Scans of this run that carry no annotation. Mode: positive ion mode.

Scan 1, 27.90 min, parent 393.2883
peak_list:
  281.107: 100
  280.142: 71
  148.970: 65
  149.950: 61
  150.972: 40
  113.137: 35
  375.255: 28
  154.988: 23
  114.082: 20
  262.157: 19
  263.115: 18
  167.949: 16
  168.985: 13
  279.121: 13
  166.933: 9
  261.082: 7
  239.275: 6
  357.322: 5

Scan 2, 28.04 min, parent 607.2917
peak_list:
  413.267: 100
  323.187: 14
  216.951: 12
  589.505: 5

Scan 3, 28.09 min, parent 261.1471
peak_list:
  243.138: 100
  187.079: 60
  129.152: 45
  163.109: 15
  203.058: 15
  216.204: 13
  201.233: 9
  217.221: 8
  185.106: 7
  198.916: 7
  123.118: 7
  189.157: 6
  205.227: 5
  125.106: 5
  225.177: 5
  233.163: 5
  192.089: 4
  177.079: 4

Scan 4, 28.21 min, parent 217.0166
peak_list:
  199.118: 100
  157.071: 50
  155.100: 41
  173.119: 40
  176.042: 21
  159.139: 8
  161.190: 6
  175.175: 6
  181.227: 6
  185.213: 5
  158.081: 4
  129.066: 3

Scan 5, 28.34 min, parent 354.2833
peak_list:
  103.053: 100
  175.034: 75
  337.188: 32
  336.231: 9
  309.128: 3
  266.976: 3

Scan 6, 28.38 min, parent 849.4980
peak_list:
  385.253: 100
  831.664: 84
  311.243: 24
  775.587: 24
  440.407: 15
  465.375: 13
  293.196: 11
  757.567: 10
  342.408: 10
  478.506: 10
  383.275: 10
  341.397: 9
  813.591: 9
  695.660: 9
  477.511: 9
  664.675: 9
  387.287: 8
  482.470: 8

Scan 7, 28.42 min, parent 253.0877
peak_list:
  235.169: 100
  210.960: 93
  195.049: 71
  217.214: 27
  193.042: 21
  207.239: 17
  197.182: 16
  225.223: 13
  179.087: 8
  175.107: 7
  169.031: 7
  123.128: 7
  137.116: 5
  155.130: 5
  139.115: 5
  221.223: 4
  196.079: 4
  183.230: 3

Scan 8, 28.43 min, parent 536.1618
peak_list:
  299.060: 100
  281.050: 74
  149.044: 57
  415.035: 43
  344.974: 22
  359.027: 15
  167.055: 13
  221.083: 12
  341.016: 10
  223.062: 9
  326.964: 7
  239.093: 5
  225.041: 3
  147.065: 3

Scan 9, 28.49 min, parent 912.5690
peak_list:
  385.244: 100
  509.204: 64
  510.212: 56
  912.574: 36
  511.206: 11
  894.589: 10
  849.584: 9
  831.566: 7
  867.619: 6
  727.628: 4
  825.612: 3

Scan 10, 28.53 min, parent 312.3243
peak_list:
  294.231: 100
  267.126: 40
  295.170: 35
  276.242: 19
  183.132: 17
  252.136: 17
  254.152: 14
  256.211: 11
  249.149: 11
  226.925: 11
  164.135: 9
  152.132: 9
  239.084: 8
  268.209: 7
  266.135: 7
  253.256: 7
  222.160: 5
  138.093: 5

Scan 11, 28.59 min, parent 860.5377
peak_list:
  207.997: 100
  184.072: 73
  773.498: 34
  675.522: 32
  677.470: 25
  120.965: 23
  653.544: 20
  95.085: 7
  185.076: 6
  341.299: 5
  719.457: 5
  636.209: 4
  237.963: 4
  521.258: 4
  200.772: 4
  720.570: 4
  326.816: 4
  478.894: 4

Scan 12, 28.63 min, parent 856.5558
peak_list:
  769.572: 100
  838.627: 40
  671.669: 25
  184.037: 6
  820.677: 5
  572.288: 4
  770.510: 4

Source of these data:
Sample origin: Mus musculus
Instrument: LTQ Orbitrap Velos Pro
Sample: material: lung; method: lipidomics LC-MS/MS positive mode, LTQ Orbitrap Velos Pro; time: 7 days
Study: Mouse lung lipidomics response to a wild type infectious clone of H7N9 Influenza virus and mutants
